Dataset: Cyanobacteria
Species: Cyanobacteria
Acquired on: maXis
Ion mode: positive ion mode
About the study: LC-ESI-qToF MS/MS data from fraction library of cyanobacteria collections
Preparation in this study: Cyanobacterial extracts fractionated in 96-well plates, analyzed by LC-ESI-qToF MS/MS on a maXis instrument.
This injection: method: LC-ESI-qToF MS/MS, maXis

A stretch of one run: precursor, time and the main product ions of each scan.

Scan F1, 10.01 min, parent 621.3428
strong (>30%): 561.2851 562.2898
medium (5-30%): 147.1130 408.7650 433.2400 434.2370 459.2151 460.2245 461.2297 462.2358 487.2505 487.9315 492.2412 500.8630 505.2289 517.2538 533.2509 534.2518 547.2621 551.2724 560.2409 563.3016 581.3656 584.3535 590.2794 593.2803 594.2767 619.7916

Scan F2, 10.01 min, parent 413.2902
strong (>30%): 151.1513 189.0173 226.9589 249.1926 259.7681 261.1617 301.1381 304.8824 309.2896 345.1721 366.9114 371.1618 410.4684 411.2670 411.3445 411.4723
medium (5-30%): 133.9800 159.1158 172.9446 302.1457 372.1706

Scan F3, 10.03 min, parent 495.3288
strong (>30%): 90.9768 145.0282 158.9661 210.1138 226.9111 226.9507 242.2877 267.0631 270.3158 276.0039 298.3310 304.6880 362.9256 365.9061 414.2611 423.8630 425.2611 431.2811 444.8737 462.5462 473.3019 488.5781 492.5620 492.6813 492.8182 493.4147 493.5499 493.5773

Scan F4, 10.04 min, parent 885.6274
strong (>30%): 413.2678 494.5674 495.2984 496.3032
medium (5-30%): 414.2705 415.2697 495.5682 496.5677
weak (<5%): 226.9485 497.3048

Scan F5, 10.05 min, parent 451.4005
strong (>30%): 413.2649
medium (5-30%): 135.0877 160.9961 178.9832 186.8895 216.9183 252.8840 257.8250 301.1451 320.0543 340.6583 344.7137 350.8062 371.1699 383.3152 385.1844 402.1661 414.2653 417.2564 422.3932 431.2847 432.2728 448.3759 449.1873 449.3413
weak (<5%): 386.1858 445.9119

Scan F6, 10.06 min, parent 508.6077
strong (>30%): 122.1042 142.1644 158.9640 215.7870 228.2345 232.8933 254.2972 256.2629 257.1673 262.8904 267.2872 268.2901 270.3163 285.2932 306.8960 306.9599 371.1591 373.1614 397.2295 413.2607 439.1487 440.0851 440.2437 443.9001 496.6680

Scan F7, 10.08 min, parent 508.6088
strong (>30%): 125.0571 157.0219 188.1046 201.0928 226.9517 227.9521 239.0058 251.7968 252.9916 254.1386 256.2752 257.2566 283.1731 284.2944 284.3328 287.9645 302.9398 306.8925 336.2511 371.1884 372.1642 413.2669 437.8882 440.1603 442.1705 447.9126 474.3192 504.1902

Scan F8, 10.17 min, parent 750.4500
strong (>30%): 709.3794 710.3829 711.3796
medium (5-30%): 413.2660 693.3555 695.3431 712.3809
weak (<5%): 447.9050 572.2249

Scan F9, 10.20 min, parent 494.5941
strong (>30%): 226.9525 242.2836 288.9189 492.5419
medium (5-30%): 133.0881 141.1629 143.8374 158.9654 164.0632 243.2949 254.0629 270.3133 294.9403 312.3278 320.8669 357.7879 362.9225 362.9626 375.2752 380.9006 381.7865 411.1586 414.2630 430.9343 434.5063 437.8515 471.8013 482.0299

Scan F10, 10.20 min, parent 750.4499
strong (>30%): 709.3786 710.3850 711.3800
medium (5-30%): 693.3528 712.3808
weak (<5%): 713.3849

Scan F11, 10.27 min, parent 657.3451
strong (>30%): 184.8889 226.9518 253.8844 317.2017 425.9453 456.8327 470.2062 524.8287 539.2398 540.2490 542.2592 585.2922 611.2536 621.3892 654.4235
medium (5-30%): 110.0288 289.1368 296.7617 332.9203 341.1684 374.3070 410.0403 438.7705 469.2000 539.0115 545.4099 586.2928 616.7900

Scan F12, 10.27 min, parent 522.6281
strong (>30%): 184.8934 388.8560 489.8177
medium (5-30%): 151.1510 158.9688 203.9154 212.1486 243.2941 269.3074 270.3188 311.0060 320.8612 322.8577 385.1839 386.8521 403.8911 405.8448 451.3673 453.3902 474.3313 477.4957 488.8274 506.5421 514.8380 519.3490 520.5872

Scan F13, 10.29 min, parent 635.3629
strong (>30%): 561.2867 562.2902 563.2993
medium (5-30%): 226.9507 362.9250 430.9124 447.2175 460.2238 461.2315 462.2419 519.2384 533.2550 534.2594 535.2723 564.3042 589.2834 607.2921 608.2975
weak (<5%): 434.2505 445.2083 459.2227 487.2468 489.2642 506.2612 517.2591

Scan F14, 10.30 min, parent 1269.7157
strong (>30%): 635.3240 636.3279
medium (5-30%): 128.1035 200.9512 226.9562 276.9259 430.9153 479.8766 501.8194 583.8757 592.8235 634.2011 637.3306 638.3368 657.3258 669.1791 694.2345 889.2795 1012.9343 1026.9076 1038.5579 1066.2874 1078.0602 1124.3097 1134.2323 1200.2811 1201.3153 1252.4399

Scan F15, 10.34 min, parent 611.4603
strong (>30%): 173.1508 200.9518 226.9518 233.1782 282.3092 301.2168 318.1945 320.8727 336.9287 358.1477 362.9193 404.9551 430.9139 437.7621 464.7939 472.9021 473.7332 514.3321 520.5827 541.8141 548.4014 597.4202 600.4294 605.0016 608.7318 608.9348 609.3799 609.4326

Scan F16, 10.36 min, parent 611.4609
strong (>30%): 149.0203 158.9521 185.1331 226.9536 248.2409 266.1621 270.8766 282.3191 305.3227 306.8892 336.9214 346.3029 429.2981 461.3169 500.9681 524.8267 540.8909 563.3468 576.3922 576.8818 597.4490 608.2504 608.4075 608.6635 608.7756 608.9376 609.3501 609.4206

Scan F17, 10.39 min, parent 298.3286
strong (>30%): 184.8905
medium (5-30%): 90.9727 93.0723 153.1240 186.8852 217.1184 236.9088 252.8761 256.2675 257.2489 258.2909 267.2865 283.1861 284.1743

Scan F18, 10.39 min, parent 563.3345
strong (>30%): 158.9641 226.9510 294.9372 362.9255 433.2054 434.2433 435.2534 447.2185 448.2141 517.2646 534.2648 535.2751 536.2928 559.3964 561.2858 561.3878
medium (5-30%): 330.8387 345.7774 430.9136 434.2038 448.2652 449.2704 461.2303 497.8024 507.2751 508.2845 536.4180 560.3865

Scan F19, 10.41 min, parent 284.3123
strong (>30%): 126.1316 172.0974 234.9073 237.1265 268.3026 282.2806

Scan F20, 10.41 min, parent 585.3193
strong (>30%): 226.9498 582.2903 582.4023 582.9059 583.3995 583.4865
medium (5-30%): 158.9698 175.9532 200.9570 207.0327 243.9710 245.1098 298.3060 310.9005 311.9188 378.8979 380.9185 424.7838 426.3559 450.6614 537.9586 545.5723 551.1729 551.3083 553.3799 566.8853 583.3080 583.7845

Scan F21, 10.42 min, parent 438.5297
strong (>30%): 73.0235 113.0949 242.2802 306.9139 356.1849 371.1631 372.7149 401.0448 410.6931 426.0355 436.3023

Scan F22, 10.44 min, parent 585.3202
strong (>30%): 135.0043 226.9498 265.0827 282.3062 321.6898 333.8142 349.2274 378.8789 420.8442 455.1758 475.1726 519.3628 554.3591 576.8397 581.1727 582.4046 582.4781 582.9020 583.0161 583.3939
medium (5-30%): 175.9533 242.9219 295.1256 296.8612 371.1611 448.8179 548.4114 582.8287

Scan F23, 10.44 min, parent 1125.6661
strong (>30%): 563.3012 564.3048
medium (5-30%): 562.2919 565.3118
weak (<5%): 226.9526

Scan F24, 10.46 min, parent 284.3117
strong (>30%): 132.9845 206.1979 217.1130 232.8719 268.0586 268.2671

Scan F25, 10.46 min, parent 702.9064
strong (>30%): 226.9512 430.9115 498.9016
medium (5-30%): 147.9999 158.9639 223.1321 227.9640 229.2516 244.8331 252.8781 263.1234 279.1959 288.2953 288.9240 294.9470 296.9814 352.8400 358.1635 362.3555 362.9293 431.9240 539.8116 566.8294 566.8872 627.2166 631.4394 700.3675 700.5834

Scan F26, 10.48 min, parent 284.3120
strong (>30%): 202.8745 214.9667 215.8895 217.9262 263.8957 266.2443 280.3279

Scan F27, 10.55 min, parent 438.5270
strong (>30%): 175.1395 214.2531 226.9506 242.2856 369.2525 371.1658
medium (5-30%): 103.9158 221.1875 235.9160 247.0026 285.0992 288.9184 301.1810 302.6984 302.9789 304.1992 307.2189 311.0075 315.6955 322.8772 342.3141 356.8782 372.1619 372.9551 435.2818 435.3568 436.0138 436.6871

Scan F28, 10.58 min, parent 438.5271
strong (>30%): 371.1597
medium (5-30%): 155.0442 184.8883 207.9570 232.8974 237.9131 238.9116 242.2849 266.2874 275.8594 284.2971 305.1373 320.8683 321.8665 322.9348 329.2388 336.1942 340.3528 342.9590 349.7986 353.0362 356.7282 358.1728 362.9218 372.1635 390.2982 407.0106 421.0712

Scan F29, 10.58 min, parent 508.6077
strong (>30%): 226.9552 252.1927 256.2730 284.2949 311.3694 321.2422 323.0850 349.3447 364.9374 379.8073 416.3280 420.8466 434.8974 440.1591 441.7625
medium (5-30%): 254.2840 285.2993 301.2086 301.9031 306.8932 326.9950 429.3096 456.8355 465.1183 469.3616 493.5666 506.5363

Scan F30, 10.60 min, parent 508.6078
strong (>30%): 229.0770 256.2967 306.9022 371.1607 372.1756 439.1523 469.3551 470.3728 472.2691 474.3079 505.3934 506.5180 506.5634
medium (5-30%): 97.0986 216.9234 254.8664 256.2595 280.9719 298.3524 301.1772 330.2410 336.9240 376.1514 416.7663 441.3190 467.3440 489.7940 499.8588
